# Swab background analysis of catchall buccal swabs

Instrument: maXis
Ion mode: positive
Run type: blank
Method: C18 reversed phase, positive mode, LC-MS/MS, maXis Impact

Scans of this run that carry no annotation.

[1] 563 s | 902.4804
mz:103.0759 int:100
mz:115.0756 int:13
mz:147.1012 int:28
mz:148.1058 int:8
mz:151.0220 int:7
mz:159.0994 int:8
mz:191.0723 int:9
mz:191.1256 int:12
mz:207.0841 int:21
mz:235.1020 int:9
mz:249.0821 int:10
mz:299.0614 int:15
mz:325.0767 int:11
mz:355.0683 int:7
mz:399.0932 int:8
mz:407.2188 int:7
mz:790.3901 int:7
mz:823.9011 int:7
mz:846.4226 int:16
mz:899.4865 int:8
mz:899.9091 int:9
mz:902.4846 int:15

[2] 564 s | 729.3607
mz:103.0743 int:30
mz:129.0724 int:5
mz:133.0835 int:6
mz:147.0477 int:5
mz:147.1016 int:7
mz:151.0847 int:7
mz:173.0976 int:10
mz:177.1114 int:5
mz:190.1205 int:5
mz:191.1275 int:5
mz:195.1085 int:5
mz:225.0397 int:4
mz:239.0934 int:4
mz:364.1996 int:4
mz:407.2213 int:5
mz:477.2615 int:4
mz:495.2741 int:5
mz:539.2986 int:4
mz:726.3805 int:5
mz:727.3794 int:4
mz:727.4354 int:4
mz:729.3610 int:100

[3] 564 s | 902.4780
mz:103.0750 int:100
mz:147.0466 int:12
mz:147.1015 int:30
mz:148.1063 int:10
mz:151.0856 int:16
mz:163.0637 int:9
mz:173.0986 int:11
mz:191.0742 int:11
mz:207.0876 int:13
mz:225.0408 int:14
mz:237.0747 int:10
mz:299.0643 int:16
mz:341.0182 int:10
mz:355.0686 int:9
mz:445.0767 int:12
mz:495.2721 int:15
mz:539.3029 int:13
mz:565.3087 int:9
mz:759.3790 int:12
mz:846.4180 int:11
mz:899.9980 int:19
mz:902.4703 int:24

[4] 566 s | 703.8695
mz:103.0757 int:100
mz:129.0711 int:19
mz:147.0481 int:23
mz:147.1022 int:43
mz:149.0472 int:21
mz:151.0838 int:21
mz:160.0903 int:13
mz:167.0553 int:12
mz:173.1000 int:19
mz:189.0968 int:13
mz:191.1271 int:20
mz:195.1126 int:12
mz:217.1175 int:17
mz:225.0432 int:21
mz:237.0815 int:12
mz:325.0769 int:15
mz:355.0670 int:25
mz:363.1942 int:11
mz:389.2135 int:23
mz:433.2417 int:15
mz:641.3297 int:17
mz:671.3262 int:14

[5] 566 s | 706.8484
mz:87.0468 int:4
mz:89.0579 int:2
mz:103.0753 int:20
mz:104.0790 int:3
mz:129.0702 int:5
mz:147.0458 int:3
mz:147.0633 int:3
mz:147.0997 int:9
mz:149.0490 int:2
mz:151.0836 int:6
mz:159.1069 int:3
mz:168.1059 int:2
mz:173.0974 int:7
mz:191.1284 int:3
mz:225.0452 int:3
mz:232.1210 int:2
mz:261.1473 int:2
mz:433.2425 int:3
mz:451.2530 int:4
mz:478.2609 int:3
mz:704.3704 int:3
mz:706.8481 int:100

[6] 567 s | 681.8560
mz:103.0756 int:100
mz:104.0799 int:14
mz:133.0859 int:14
mz:147.0471 int:34
mz:147.1003 int:45
mz:149.0450 int:36
mz:150.0458 int:12
mz:151.0859 int:27
mz:160.0922 int:12
mz:173.0984 int:21
mz:175.0562 int:13
mz:191.1296 int:12
mz:195.1143 int:12
mz:225.0419 int:15
mz:237.0791 int:12
mz:249.0772 int:21
mz:285.0044 int:12
mz:299.0632 int:14
mz:355.0683 int:43
mz:389.2141 int:19
mz:407.2271 int:23
mz:539.3000 int:12

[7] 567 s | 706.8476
mz:103.0750 int:10
mz:129.0716 int:3
mz:147.0494 int:4
mz:147.1024 int:7
mz:149.0452 int:6
mz:151.0853 int:6
mz:173.0986 int:5
mz:191.1296 int:3
mz:195.0491 int:3
mz:225.0441 int:3
mz:235.1545 int:3
mz:237.0816 int:3
mz:285.0093 int:3
mz:299.0592 int:3
mz:355.0685 int:3
mz:363.2012 int:4
mz:419.2256 int:4
mz:420.2290 int:3
mz:477.2673 int:3
mz:495.2768 int:4
mz:701.3187 int:2
mz:706.8488 int:100

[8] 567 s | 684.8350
mz:103.0759 int:16
mz:104.0795 int:2
mz:129.0752 int:2
mz:147.0459 int:3
mz:147.0650 int:3
mz:147.1022 int:8
mz:151.0861 int:3
mz:167.0562 int:2
mz:175.0603 int:2
mz:195.1090 int:2
mz:210.1052 int:3
mz:235.1585 int:2
mz:237.0833 int:2
mz:356.0710 int:2
mz:363.1925 int:3
mz:389.2155 int:3
mz:407.2187 int:3
mz:433.2388 int:3
mz:451.2458 int:2
mz:521.2935 int:2
mz:682.8587 int:2
mz:684.8342 int:100

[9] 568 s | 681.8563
mz:89.0604 int:12
mz:103.0749 int:100
mz:129.0722 int:14
mz:145.0671 int:20
mz:147.0471 int:30
mz:147.1020 int:39
mz:149.0438 int:24
mz:151.0866 int:16
mz:173.0977 int:12
mz:191.1283 int:12
mz:195.1147 int:13
mz:225.0424 int:16
mz:237.0796 int:12
mz:239.0927 int:12
mz:299.0591 int:18
mz:345.1872 int:12
mz:355.0691 int:24
mz:389.2141 int:15
mz:407.2204 int:11
mz:433.2379 int:14
mz:477.2669 int:12
mz:671.3309 int:15

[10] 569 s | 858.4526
mz:103.0757 int:100
mz:104.0775 int:11
mz:147.0463 int:25
mz:147.1014 int:74
mz:151.0846 int:19
mz:159.1055 int:12
mz:161.1172 int:11
mz:173.0990 int:31
mz:175.0578 int:11
mz:191.1284 int:14
mz:207.0320 int:14
mz:207.0856 int:12
mz:223.0690 int:12
mz:225.0425 int:20
mz:239.0768 int:11
mz:281.0533 int:11
mz:341.0150 int:15
mz:355.0693 int:15
mz:363.1993 int:11
mz:389.2124 int:11
mz:415.0379 int:12
mz:641.3293 int:11

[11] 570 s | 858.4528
mz:103.0752 int:100
mz:115.0768 int:8
mz:147.0501 int:11
mz:147.1013 int:52
mz:150.0459 int:8
mz:151.0220 int:9
mz:151.0849 int:16
mz:189.0939 int:8
mz:191.1242 int:9
mz:207.0855 int:9
mz:225.0376 int:10
mz:235.1010 int:14
mz:235.1492 int:8
mz:251.1161 int:9
mz:299.0587 int:13
mz:362.0295 int:8
mz:363.1988 int:9
mz:407.2237 int:13
mz:451.2446 int:8
mz:855.4297 int:9
mz:856.1060 int:8
mz:858.4504 int:23

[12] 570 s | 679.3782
mz:103.0760 int:100
mz:104.0799 int:23
mz:133.0868 int:28
mz:145.0706 int:24
mz:147.0492 int:39
mz:147.1007 int:42
mz:149.0467 int:31
mz:151.0859 int:24
mz:167.0556 int:26
mz:189.0930 int:23
mz:191.0742 int:19
mz:207.0300 int:23
mz:235.1545 int:25
mz:237.0816 int:25
mz:285.0077 int:27
mz:299.0636 int:24
mz:300.0622 int:21
mz:323.0952 int:23
mz:355.0736 int:37
mz:451.2531 int:32
mz:495.2723 int:21
mz:597.3107 int:19

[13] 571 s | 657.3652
mz:103.0757 int:100
mz:129.0712 int:11
mz:133.0823 int:11
mz:145.0690 int:11
mz:147.0474 int:29
mz:147.1006 int:39
mz:149.0441 int:24
mz:151.0846 int:20
mz:167.0546 int:11
mz:189.0965 int:16
mz:225.0447 int:21
mz:233.1204 int:15
mz:237.0781 int:19
mz:239.0952 int:15
mz:281.0537 int:18
mz:282.0468 int:11
mz:285.0096 int:14
mz:299.0630 int:30
mz:323.0957 int:10
mz:355.0674 int:36
mz:433.2416 int:12
mz:627.3018 int:12

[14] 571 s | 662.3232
mz:103.0752 int:17
mz:104.0793 int:2
mz:117.0732 int:2
mz:129.0759 int:4
mz:147.1013 int:4
mz:149.0442 int:9
mz:151.0853 int:3
mz:173.0970 int:3
mz:189.0955 int:3
mz:210.1077 int:2
mz:225.0435 int:3
mz:239.0971 int:2
mz:285.0102 int:2
mz:299.0609 int:4
mz:355.0741 int:3
mz:363.1945 int:4
mz:389.2144 int:3
mz:407.2223 int:3
mz:451.2485 int:3
mz:477.2677 int:2
mz:660.6460 int:2
mz:662.3218 int:100

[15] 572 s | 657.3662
mz:89.0599 int:13
mz:103.0752 int:100
mz:145.0682 int:13
mz:147.0491 int:46
mz:147.1013 int:38
mz:149.0456 int:18
mz:151.0838 int:17
mz:189.0934 int:18
mz:191.0707 int:13
mz:191.1288 int:13
mz:199.0957 int:15
mz:221.0834 int:11
mz:235.1551 int:14
mz:239.0951 int:18
mz:249.0801 int:16
mz:281.0504 int:15
mz:299.0635 int:25
mz:355.0692 int:25
mz:363.2007 int:18
mz:389.2159 int:14
mz:403.2314 int:13
mz:599.2120 int:14

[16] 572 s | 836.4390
mz:103.0752 int:100
mz:104.0786 int:25
mz:115.0732 int:21
mz:131.0682 int:15
mz:132.0569 int:14
mz:147.0475 int:27
mz:147.1028 int:77
mz:151.0846 int:16
mz:163.0559 int:14
mz:225.0433 int:15
mz:237.0774 int:22
mz:263.1082 int:15
mz:281.0479 int:17
mz:299.0587 int:25
mz:451.2506 int:16
mz:583.3417 int:14
mz:627.3049 int:15
mz:701.3110 int:14
mz:759.3719 int:14
mz:833.3942 int:14
mz:834.4312 int:15
mz:836.4460 int:14

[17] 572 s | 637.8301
mz:103.0754 int:100
mz:147.0477 int:29
mz:147.0661 int:21
mz:147.1008 int:40
mz:149.0437 int:35
mz:151.0844 int:16
mz:163.0612 int:16
mz:167.0549 int:23
mz:190.0979 int:15
mz:193.0721 int:16
mz:221.0864 int:15
mz:225.0443 int:35
mz:237.0827 int:21
mz:239.0947 int:16
mz:285.0076 int:16
mz:299.0611 int:21
mz:319.1733 int:32
mz:355.0678 int:31
mz:356.0721 int:18
mz:363.1983 int:19
mz:389.2117 int:16
mz:433.2398 int:15

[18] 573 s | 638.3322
mz:103.0758 int:100
mz:147.0491 int:16
mz:147.0655 int:14
mz:147.1008 int:37
mz:149.0455 int:31
mz:151.0864 int:13
mz:167.0568 int:15
mz:191.1289 int:12
mz:221.0840 int:16
mz:225.0408 int:25
mz:237.0811 int:12
mz:239.0951 int:15
mz:246.1260 int:12
mz:285.0131 int:12
mz:299.0588 int:21
mz:319.1703 int:13
mz:345.1911 int:15
mz:355.0699 int:26
mz:389.2131 int:17
mz:433.2442 int:12
mz:553.2780 int:12
mz:597.3089 int:23

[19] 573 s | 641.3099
mz:103.0753 int:13
mz:104.0800 int:3
mz:147.0642 int:3
mz:147.1039 int:5
mz:151.0840 int:3
mz:167.0565 int:5
mz:191.1290 int:3
mz:221.0857 int:4
mz:225.0453 int:2
mz:239.0950 int:3
mz:355.0680 int:2
mz:361.3174 int:4
mz:363.1962 int:3
mz:389.2157 int:4
mz:407.2272 int:4
mz:451.2586 int:2
mz:599.2145 int:3
mz:625.5657 int:10
mz:626.5756 int:4
mz:627.2975 int:3
mz:628.2944 int:2
mz:641.3101 int:100

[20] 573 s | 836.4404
mz:103.0252 int:12
mz:103.0757 int:100
mz:133.0675 int:18
mz:145.0702 int:14
mz:147.0471 int:20
mz:147.0994 int:30
mz:151.0889 int:13
mz:177.0402 int:13
mz:191.0705 int:12
mz:191.1264 int:17
mz:207.0885 int:20
mz:225.0432 int:15
mz:237.0813 int:28
mz:239.0986 int:12
mz:249.0766 int:15
mz:262.1317 int:12
mz:275.1495 int:12
mz:299.0600 int:16
mz:345.1825 int:13
mz:451.2487 int:14
mz:641.3416 int:17
mz:833.3926 int:23

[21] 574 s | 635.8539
mz:103.0752 int:100
mz:147.0477 int:39
mz:147.0649 int:17
mz:147.1021 int:42
mz:149.0441 int:36
mz:151.0868 int:20
mz:167.0550 int:17
mz:181.0709 int:20
mz:189.0935 int:23
mz:207.0861 int:17
mz:210.1069 int:20
mz:221.0855 int:24
mz:225.0432 int:28
mz:233.1198 int:18
mz:237.0777 int:32
mz:239.0961 int:25
mz:281.0493 int:19
mz:299.0627 int:26
mz:325.0742 int:17
mz:355.0700 int:45
mz:525.1985 int:17
mz:613.2491 int:17

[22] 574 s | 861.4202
mz:103.0759 int:25
mz:113.0639 int:6
mz:147.0491 int:5
mz:147.1018 int:18
mz:159.1029 int:8
mz:173.0920 int:7
mz:225.0444 int:8
mz:235.1543 int:5
mz:262.1413 int:5
mz:301.0561 int:6
mz:338.1255 int:5
mz:407.2235 int:6
mz:451.2474 int:6
mz:540.3121 int:6
mz:641.3776 int:5
mz:760.3959 int:5
mz:816.4097 int:5
mz:857.9416 int:11
mz:858.4440 int:7
mz:858.5132 int:7
mz:859.0090 int:7
mz:861.4271 int:100

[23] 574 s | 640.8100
mz:103.0755 int:13
mz:147.0473 int:2
mz:147.1012 int:7
mz:148.0472 int:2
mz:149.0452 int:4
mz:150.0489 int:2
mz:167.0571 int:3
mz:172.0989 int:2
mz:237.0820 int:3
mz:239.0971 int:3
mz:249.0775 int:2
mz:285.0104 int:2
mz:301.1599 int:2
mz:319.1752 int:2
mz:357.0659 int:2
mz:433.2400 int:2
mz:525.1974 int:3
mz:599.2160 int:3
mz:625.5663 int:7
mz:626.5709 int:2
mz:627.3051 int:3
mz:640.8101 int:100

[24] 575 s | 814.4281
mz:89.0596 int:10
mz:103.0755 int:100
mz:104.0795 int:11
mz:117.0904 int:9
mz:133.0855 int:10
mz:147.0470 int:31
mz:147.1018 int:56
mz:148.1040 int:9
mz:149.0451 int:20
mz:159.1022 int:8
mz:191.0740 int:15
mz:207.0858 int:9
mz:225.0422 int:12
mz:237.0792 int:12
mz:249.0803 int:11
mz:251.1138 int:10
mz:281.0509 int:17
mz:299.0628 int:20
mz:311.0999 int:11
mz:363.1980 int:9
mz:812.4285 int:46
mz:814.4311 int:21

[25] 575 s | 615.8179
mz:103.0756 int:100
mz:145.0683 int:16
mz:147.0637 int:16
mz:147.1032 int:21
mz:149.0456 int:38
mz:167.0553 int:17
mz:175.0619 int:17
mz:189.0930 int:12
mz:191.0744 int:13
mz:221.0848 int:15
mz:225.0425 int:15
mz:237.0791 int:13
mz:299.0634 int:16
mz:345.1887 int:14
mz:355.0693 int:29
mz:363.1968 int:18
mz:389.2089 int:19
mz:523.2182 int:16
mz:525.1990 int:16
mz:553.2882 int:14
mz:597.3090 int:15
mz:600.2186 int:12

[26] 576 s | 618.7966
mz:103.0754 int:7
mz:125.9930 int:4
mz:149.0460 int:3
mz:167.0562 int:3
mz:287.9473 int:4
mz:289.9439 int:4
mz:290.9297 int:3
mz:331.9517 int:5
mz:351.9599 int:3
mz:352.9424 int:5
mz:353.9551 int:3
mz:393.9705 int:9
mz:395.9663 int:3
mz:413.9773 int:6
mz:415.9727 int:7
mz:455.9865 int:10
mz:475.9923 int:10
mz:477.9881 int:13
mz:540.0067 int:44
mz:541.0114 int:3
mz:558.0160 int:14
mz:618.7971 int:100

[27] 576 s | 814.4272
mz:103.0759 int:100
mz:147.0474 int:19
mz:147.1021 int:38
mz:149.0462 int:9
mz:151.0857 int:14
mz:191.0712 int:9
mz:191.1272 int:14
mz:207.0864 int:15
mz:225.0425 int:8
mz:237.0787 int:10
mz:238.0784 int:8
mz:255.0876 int:9
mz:281.1131 int:9
mz:299.0654 int:14
mz:319.1703 int:14
mz:341.0162 int:8
mz:359.0305 int:12
mz:363.1957 int:13
mz:407.2242 int:11
mz:433.2350 int:10
mz:812.4286 int:9
mz:814.4261 int:18

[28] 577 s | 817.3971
mz:103.0744 int:22
mz:147.1029 int:9
mz:148.1055 int:4
mz:149.0450 int:5
mz:163.0715 int:3
mz:207.0331 int:3
mz:225.0422 int:5
mz:275.1445 int:5
mz:285.8169 int:3
mz:311.0983 int:3
mz:319.1718 int:3
mz:363.2008 int:6
mz:451.2567 int:3
mz:553.2910 int:3
mz:598.3184 int:3
mz:686.3676 int:3
mz:773.3782 int:3
mz:814.4451 int:5
mz:814.9786 int:4
mz:815.3895 int:3
mz:815.4365 int:6
mz:817.4030 int:100

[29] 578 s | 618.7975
mz:103.0755 int:11
mz:147.0647 int:4
mz:149.0457 int:5
mz:239.0941 int:4
mz:275.1490 int:4
mz:289.9451 int:4
mz:291.9411 int:6
mz:331.9575 int:9
mz:333.9496 int:5
mz:351.9587 int:7
mz:363.1986 int:4
mz:393.9699 int:15
mz:395.9643 int:7
mz:413.9755 int:6
mz:415.9730 int:8
mz:455.9894 int:6
mz:457.9812 int:4
mz:475.9909 int:13
mz:477.9895 int:18
mz:540.0052 int:50
mz:558.0139 int:16
mz:618.7968 int:100

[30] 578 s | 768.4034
mz:103.0752 int:100
mz:147.0478 int:27
mz:147.0639 int:20
mz:147.1024 int:64
mz:149.0443 int:44
mz:159.1028 int:16
mz:167.0563 int:15
mz:191.0729 int:15
mz:207.0872 int:17
mz:235.0978 int:11
mz:237.0783 int:17
mz:251.0552 int:11
mz:251.1134 int:24
mz:281.0518 int:19
mz:299.0619 int:43
mz:300.0635 int:13
mz:311.0987 int:25
mz:323.0960 int:12
mz:325.1363 int:11
mz:369.1191 int:15
mz:370.1253 int:12
mz:768.4053 int:47

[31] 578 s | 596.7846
mz:103.0749 int:8
mz:147.0667 int:2
mz:149.0459 int:5
mz:167.0566 int:3
mz:238.0791 int:2
mz:239.0966 int:4
mz:281.0529 int:2
mz:285.0117 int:2
mz:319.1724 int:4
mz:355.0669 int:2
mz:523.2151 int:3
mz:553.2811 int:3
mz:554.2849 int:3
mz:556.1956 int:2
mz:583.2724 int:2
mz:596.7838 int:100

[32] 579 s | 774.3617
mz:103.0762 int:17
mz:104.0785 int:5
mz:147.1059 int:6
mz:148.1035 int:6
mz:149.0430 int:7
mz:181.0798 int:6
mz:191.0708 int:6
mz:199.0969 int:6
mz:219.0830 int:8
mz:243.1212 int:5
mz:285.0049 int:5
mz:364.2127 int:4
mz:770.4544 int:6
mz:771.3126 int:4
mz:771.4456 int:7
mz:772.3794 int:100
mz:772.7025 int:4
mz:774.3649 int:79

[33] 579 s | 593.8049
mz:103.0757 int:100
mz:133.0868 int:14
mz:145.0723 int:13
mz:147.0650 int:26
mz:147.1013 int:15
mz:149.0444 int:61
mz:167.0567 int:24
mz:221.0861 int:22
mz:225.0433 int:23
mz:237.0788 int:15
mz:239.0927 int:12
mz:299.0612 int:28
mz:319.1729 int:17
mz:355.0706 int:21
mz:356.0721 int:12
mz:357.0690 int:15
mz:363.1975 int:15
mz:389.2151 int:16
mz:523.2218 int:13
mz:525.1912 int:16
mz:555.1869 int:12
mz:583.2753 int:16

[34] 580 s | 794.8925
mz:103.0763 int:24
mz:124.0850 int:3
mz:147.0473 int:4
mz:147.1020 int:6
mz:173.1000 int:4
mz:191.0723 int:3
mz:207.0915 int:4
mz:237.0783 int:5
mz:251.1133 int:4
mz:319.1768 int:4
mz:407.2220 int:5
mz:415.0416 int:3
mz:539.2471 int:3
mz:641.2632 int:3
mz:791.2971 int:4
mz:791.9183 int:3
mz:792.2994 int:4
mz:792.4156 int:3
mz:792.4695 int:3
mz:792.9067 int:5
mz:793.3647 int:5
mz:794.8940 int:100

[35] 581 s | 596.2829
mz:103.0761 int:10
mz:147.1002 int:3
mz:149.0452 int:10
mz:167.0545 int:3
mz:175.0691 int:2
mz:221.0850 int:3
mz:225.0436 int:3
mz:237.0768 int:3
mz:239.0831 int:3
mz:239.0902 int:4
mz:275.1460 int:3
mz:285.0098 int:2
mz:315.1771 int:10
mz:316.1829 int:3
mz:355.0711 int:3
mz:407.2168 int:2
mz:509.2622 int:2
mz:523.2232 int:3
mz:553.2073 int:2
mz:554.2740 int:2
mz:583.2769 int:3
mz:596.2827 int:100

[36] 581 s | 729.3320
mz:102.0686 int:2
mz:103.0748 int:6
mz:124.0805 int:3
mz:135.0702 int:2
mz:147.0465 int:3
mz:147.1055 int:3
mz:149.0956 int:3
mz:168.1088 int:3
mz:172.0946 int:3
mz:237.0793 int:3
mz:251.1124 int:3
mz:254.0973 int:2
mz:275.1456 int:3
mz:300.0509 int:2
mz:309.2771 int:11
mz:310.2821 int:7
mz:397.2155 int:2
mz:653.3065 int:3
mz:671.1723 int:3
mz:726.4281 int:3
mz:726.9332 int:4
mz:729.3314 int:100

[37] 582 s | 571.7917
mz:103.0757 int:100
mz:133.0675 int:18
mz:147.0656 int:29
mz:147.1042 int:39
mz:149.0441 int:79
mz:167.0548 int:42
mz:207.0873 int:22
mz:210.1047 int:20
mz:221.0837 int:45
mz:237.0799 int:19
mz:239.0930 int:35
mz:281.0492 int:18
mz:301.1667 int:22
mz:319.1708 int:37
mz:355.0694 int:26
mz:356.0674 int:24
mz:509.2520 int:17
mz:523.2159 int:18
mz:525.2035 int:23
mz:553.2170 int:27
mz:553.2805 int:17
mz:569.2369 int:20

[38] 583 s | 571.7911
mz:103.0759 int:100
mz:145.0661 int:22
mz:147.0649 int:32
mz:147.1043 int:20
mz:149.0443 int:27
mz:167.0562 int:14
mz:189.0955 int:19
mz:239.0967 int:26
mz:275.1465 int:17
mz:299.0610 int:21
mz:300.0649 int:15
mz:319.1707 int:20
mz:345.1830 int:16
mz:355.0720 int:18
mz:356.0720 int:14
mz:509.2564 int:16
mz:523.2222 int:18
mz:524.2263 int:20
mz:553.2810 int:13

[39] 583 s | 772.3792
mz:87.0452 int:2
mz:103.0764 int:16
mz:104.0791 int:2
mz:117.0921 int:3
mz:147.1008 int:8
mz:149.0427 int:2
mz:167.0544 int:3
mz:177.1154 int:2
mz:192.0764 int:3
mz:207.0833 int:2
mz:219.0728 int:3
mz:231.1169 int:2
mz:255.0899 int:3
mz:300.0621 int:3
mz:319.1675 int:5
mz:359.0175 int:2
mz:363.1995 int:2
mz:379.1794 int:3
mz:407.2268 int:3
mz:495.2134 int:2
mz:671.3336 int:3
mz:772.3781 int:100

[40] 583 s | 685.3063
mz:103.0773 int:1
mz:104.0263 int:2
mz:147.0569 int:1
mz:147.1013 int:1
mz:149.0599 int:1
mz:151.0832 int:1
mz:167.1127 int:1
mz:190.9044 int:2
mz:237.0737 int:2
mz:303.1571 int:1
mz:309.2838 int:1
mz:313.1876 int:1
mz:349.2563 int:1
mz:369.7002 int:1
mz:681.9452 int:1
mz:682.7805 int:1
mz:682.9675 int:2
mz:683.3522 int:2
mz:683.3999 int:2
mz:683.6774 int:1
mz:683.7789 int:2
mz:685.3050 int:100

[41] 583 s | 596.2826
mz:103.0766 int:35
mz:149.0444 int:20
mz:149.1412 int:11
mz:167.0627 int:12
mz:177.1132 int:11
mz:191.1214 int:11
mz:194.0820 int:13
mz:237.0770 int:15
mz:239.0980 int:13
mz:285.0141 int:17
mz:299.0665 int:16
mz:315.1784 int:15
mz:319.1729 int:14
mz:332.1855 int:11
mz:364.2060 int:12
mz:373.2869 int:18
mz:391.2179 int:17
mz:407.2233 int:12
mz:530.4970 int:12
mz:556.2020 int:15
mz:593.5010 int:17
mz:596.2825 int:100

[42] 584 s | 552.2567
mz:103.0763 int:10
mz:107.9686 int:3
mz:147.0656 int:9
mz:149.0450 int:4
mz:149.0721 int:5
mz:157.0825 int:3
mz:165.0875 int:4
mz:167.0565 int:10
mz:221.0820 int:4
mz:231.1211 int:4
mz:251.1189 int:3
mz:271.1500 int:11
mz:275.1488 int:7
mz:319.1735 int:4
mz:371.0542 int:4
mz:391.2116 int:3
mz:481.1826 int:3
mz:523.2157 int:4
mz:550.6295 int:13
mz:552.2571 int:100

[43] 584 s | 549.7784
mz:103.0761 int:100
mz:133.0859 int:21
mz:147.0632 int:27
mz:147.1031 int:19
mz:149.0439 int:100
mz:159.1249 int:20
mz:167.0549 int:64
mz:195.0508 int:23
mz:221.0844 int:26
mz:225.0454 int:26
mz:237.0793 int:46
mz:239.0928 int:21
mz:249.0810 int:22
mz:271.1502 int:34
mz:275.1445 int:36
mz:299.0598 int:19
mz:319.1728 int:26
mz:363.1961 int:24
mz:373.2794 int:24
mz:496.8640 int:22
mz:509.2533 int:27
mz:523.2194 int:22

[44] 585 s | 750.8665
mz:103.0752 int:12
mz:145.0676 int:3
mz:147.1035 int:6
mz:177.1100 int:3
mz:191.0723 int:3
mz:193.0697 int:3
mz:195.0500 int:3
mz:225.0399 int:3
mz:237.0781 int:3
mz:285.0117 int:3
mz:291.2264 int:3
mz:299.0624 int:4
mz:363.1992 int:4
mz:438.7881 int:3
mz:496.3242 int:3
mz:553.2800 int:3
mz:627.2927 int:3
mz:694.6926 int:3
mz:728.9801 int:3
mz:748.6901 int:4
mz:749.3429 int:3
mz:750.8659 int:100

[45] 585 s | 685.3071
mz:101.0728 int:11
mz:102.0693 int:10
mz:124.0806 int:11
mz:140.0910 int:11
mz:146.0934 int:9
mz:147.0443 int:10
mz:147.1035 int:11
mz:150.0708 int:9
mz:172.1013 int:11
mz:173.1013 int:16
mz:243.1244 int:9
mz:299.0719 int:9
mz:305.1510 int:9
mz:429.0878 int:11
mz:468.3034 int:9
mz:495.2726 int:9
mz:654.9748 int:8
mz:664.3193 int:9
mz:682.4233 int:13
mz:683.3750 int:8
mz:683.4391 int:14
mz:685.3043 int:100

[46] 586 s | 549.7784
mz:103.0748 int:84
mz:147.0641 int:29
mz:147.1026 int:31
mz:149.0462 int:52
mz:150.0470 int:22
mz:167.0563 int:100
mz:175.0201 int:25
mz:183.0750 int:25
mz:199.0914 int:22
mz:207.0858 int:21
mz:221.0834 int:30
mz:225.0423 int:22
mz:226.0425 int:28
mz:238.0823 int:24
mz:239.0946 int:34
mz:275.1475 int:21
mz:281.0497 int:23
mz:282.2809 int:26
mz:356.0655 int:21
mz:465.2276 int:24
mz:479.1904 int:21
mz:509.2575 int:36

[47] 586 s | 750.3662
mz:101.0708 int:6
mz:103.0759 int:15
mz:117.0919 int:6
mz:132.0535 int:4
mz:147.1000 int:6
mz:149.0496 int:11
mz:151.0833 int:4
mz:190.1240 int:5
mz:221.1165 int:4
mz:228.0244 int:4
mz:255.0885 int:5
mz:268.9775 int:4
mz:299.0601 int:5
mz:309.2780 int:4
mz:319.1734 int:8
mz:407.2231 int:5
mz:463.2661 int:4
mz:683.4460 int:4
mz:729.3122 int:4
mz:748.3574 int:4
mz:748.4412 int:16
mz:750.3652 int:100

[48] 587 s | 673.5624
mz:103.0767 int:2
mz:133.0859 int:2
mz:146.1031 int:2
mz:151.0833 int:4
mz:160.0909 int:2
mz:167.0553 int:1
mz:199.1026 int:2
mz:243.1182 int:2
mz:254.0987 int:2
mz:283.2657 int:1
mz:299.0554 int:1
mz:309.2893 int:2
mz:388.3468 int:2
mz:389.2197 int:2
mz:433.2327 int:2
mz:484.3797 int:2
mz:495.2695 int:2
mz:670.3093 int:2
mz:671.2919 int:12
mz:671.3755 int:3
mz:671.8065 int:2
mz:673.5620 int:100

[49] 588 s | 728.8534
mz:103.0764 int:14
mz:146.0934 int:3
mz:147.0995 int:5
mz:165.0630 int:3
mz:191.1290 int:5
mz:207.0883 int:6
mz:219.0753 int:4
mz:254.1013 int:3
mz:266.9936 int:3
mz:281.0513 int:4
mz:309.2777 int:3
mz:319.1788 int:3
mz:389.2173 int:3
mz:397.2110 int:4
mz:409.2900 int:3
mz:540.2589 int:3
mz:698.0400 int:3
mz:712.2203 int:3
mz:715.2882 int:4
mz:726.4233 int:7
mz:726.9230 int:5
mz:728.8505 int:100

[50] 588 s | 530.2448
mz:54.9814 int:6
mz:131.0365 int:7
mz:132.0992 int:7
mz:149.0449 int:6
mz:151.0415 int:6
mz:167.0580 int:16
mz:195.1000 int:7
mz:203.1798 int:7
mz:239.0988 int:6
mz:241.0364 int:8
mz:271.2059 int:7
mz:275.1524 int:11
mz:275.2085 int:9
mz:310.2042 int:6
mz:355.0627 int:6
mz:465.2309 int:7
mz:523.2186 int:11
mz:527.3515 int:10
mz:527.4263 int:17
mz:528.4362 int:18
mz:530.2432 int:100

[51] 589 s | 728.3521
mz:73.0485 int:4
mz:103.0761 int:22
mz:104.0822 int:4
mz:147.0450 int:5
mz:147.1018 int:11
mz:167.0589 int:4
mz:168.1122 int:4
mz:195.1137 int:4
mz:221.0821 int:5
mz:225.0446 int:4
mz:227.1337 int:4
mz:237.0791 int:5
mz:251.0618 int:4
mz:251.1232 int:7
mz:258.1300 int:4
mz:319.1798 int:5
mz:345.1889 int:4
mz:553.2669 int:5
mz:702.3751 int:4
mz:726.1273 int:4
mz:726.4311 int:5
mz:728.3516 int:100

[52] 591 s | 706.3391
mz:102.0667 int:4
mz:103.0769 int:11
mz:104.0809 int:6
mz:123.0817 int:4
mz:146.0983 int:4
mz:147.1010 int:6
mz:275.0042 int:4
mz:275.1493 int:5
mz:285.0100 int:4
mz:309.2782 int:18
mz:310.2833 int:4
mz:319.1718 int:4
mz:374.0637 int:4
mz:409.2742 int:4
mz:575.5025 int:3
mz:653.4345 int:4
mz:657.3027 int:4
mz:678.4036 int:4
mz:704.3471 int:5
mz:704.4124 int:8
mz:706.3386 int:100

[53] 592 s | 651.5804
mz:103.0755 int:10
mz:123.0917 int:19
mz:147.1027 int:8
mz:173.0975 int:5
mz:262.1997 int:5
mz:387.3357 int:100
mz:388.3392 int:20
mz:567.4843 int:6
mz:633.5701 int:14
mz:634.5705 int:7
mz:649.9852 int:6
mz:651.5813 int:95

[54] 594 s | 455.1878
mz:107.0863 int:3
mz:107.9730 int:3
mz:111.0395 int:2
mz:130.0870 int:2
mz:145.0645 int:2
mz:168.1426 int:2
mz:172.0945 int:2
mz:207.1297 int:2
mz:217.1337 int:2
mz:223.0889 int:3
mz:229.0375 int:2
mz:231.0911 int:3
mz:253.3009 int:2
mz:254.9586 int:3
mz:266.1744 int:3
mz:270.1072 int:3
mz:286.1569 int:2
mz:377.1078 int:3
mz:396.2395 int:2
mz:406.3074 int:2
mz:453.2564 int:2
mz:455.1886 int:100

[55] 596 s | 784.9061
mz:80.0536 int:9
mz:103.0756 int:100
mz:133.0856 int:9
mz:145.0684 int:9
mz:147.0501 int:15
mz:147.1029 int:33
mz:149.0505 int:10
mz:151.0830 int:19
mz:159.1006 int:9
mz:173.1004 int:25
mz:177.1133 int:9
mz:195.1103 int:15
mz:237.0795 int:9
mz:239.0960 int:10
mz:249.0787 int:17
mz:299.0631 int:11
mz:319.1818 int:12
mz:429.0909 int:9
mz:495.2804 int:16
mz:716.3594 int:11
mz:782.0644 int:11
mz:782.3936 int:9

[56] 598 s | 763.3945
mz:89.0593 int:18
mz:103.0765 int:100
mz:147.0461 int:35
mz:147.1018 int:51
mz:151.0849 int:25
mz:159.1004 int:18
mz:160.0942 int:15
mz:173.0979 int:33
mz:191.0741 int:15
mz:195.1099 int:13
mz:221.0866 int:19
mz:232.1148 int:15
mz:239.0926 int:13
mz:249.0824 int:13
mz:254.1360 int:13
mz:407.2183 int:24
mz:451.2533 int:18
mz:495.2757 int:21
mz:521.2931 int:13
mz:692.4622 int:13
mz:761.3342 int:13
mz:763.4043 int:15

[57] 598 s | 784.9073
mz:89.0599 int:18
mz:103.0757 int:100
mz:133.0847 int:16
mz:147.0458 int:18
mz:147.1021 int:56
mz:149.0462 int:17
mz:151.0833 int:50
mz:160.0897 int:21
mz:173.0989 int:22
mz:207.0372 int:14
mz:221.0887 int:18
mz:232.1252 int:28
mz:345.1868 int:17
mz:434.2437 int:13
mz:474.1176 int:13
mz:583.3253 int:14
mz:738.3711 int:19
mz:746.7958 int:13
mz:760.4185 int:16
mz:781.3831 int:16
mz:783.0539 int:17
mz:783.3831 int:15

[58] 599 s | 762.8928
mz:89.0588 int:12
mz:103.0752 int:100
mz:129.0725 int:13
mz:145.0653 int:14
mz:147.0475 int:20
mz:147.1033 int:39
mz:151.0846 int:39
mz:167.0577 int:13
mz:173.0967 int:33
mz:189.0954 int:16
mz:195.1134 int:13
mz:210.1078 int:12
mz:225.0426 int:17
mz:232.1179 int:12
mz:239.0923 int:21
mz:299.0613 int:12
mz:355.0747 int:16
mz:429.0918 int:12
mz:539.2979 int:14
mz:685.3625 int:15
mz:709.3469 int:11
mz:762.8862 int:14

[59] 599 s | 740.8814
mz:103.0757 int:100
mz:115.0741 int:12
mz:147.0481 int:20
mz:147.1024 int:38
mz:151.0856 int:18
mz:173.0995 int:15
mz:177.1109 int:14
mz:191.0755 int:14
mz:191.1289 int:14
mz:195.1115 int:15
mz:209.1402 int:13
mz:221.0870 int:20
mz:225.0425 int:19
mz:251.0584 int:12
mz:299.0593 int:12
mz:429.0905 int:13
mz:451.2527 int:14
mz:539.3136 int:13
mz:738.3608 int:22
mz:738.6956 int:29
mz:739.0323 int:28
mz:739.3696 int:14

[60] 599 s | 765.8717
mz:103.0765 int:21
mz:133.0869 int:7
mz:147.1010 int:16
mz:151.0833 int:8
mz:191.1310 int:4
mz:195.1084 int:4
mz:221.0833 int:9
mz:225.0402 int:7
mz:227.0426 int:4
mz:237.0757 int:5
mz:239.0922 int:4
mz:253.1577 int:4
mz:275.1486 int:5
mz:299.0607 int:4
mz:389.2144 int:6
mz:434.2480 int:4
mz:495.2766 int:5
mz:539.3013 int:4
mz:583.3321 int:6
mz:687.2695 int:4
mz:762.9006 int:4
mz:765.8694 int:100
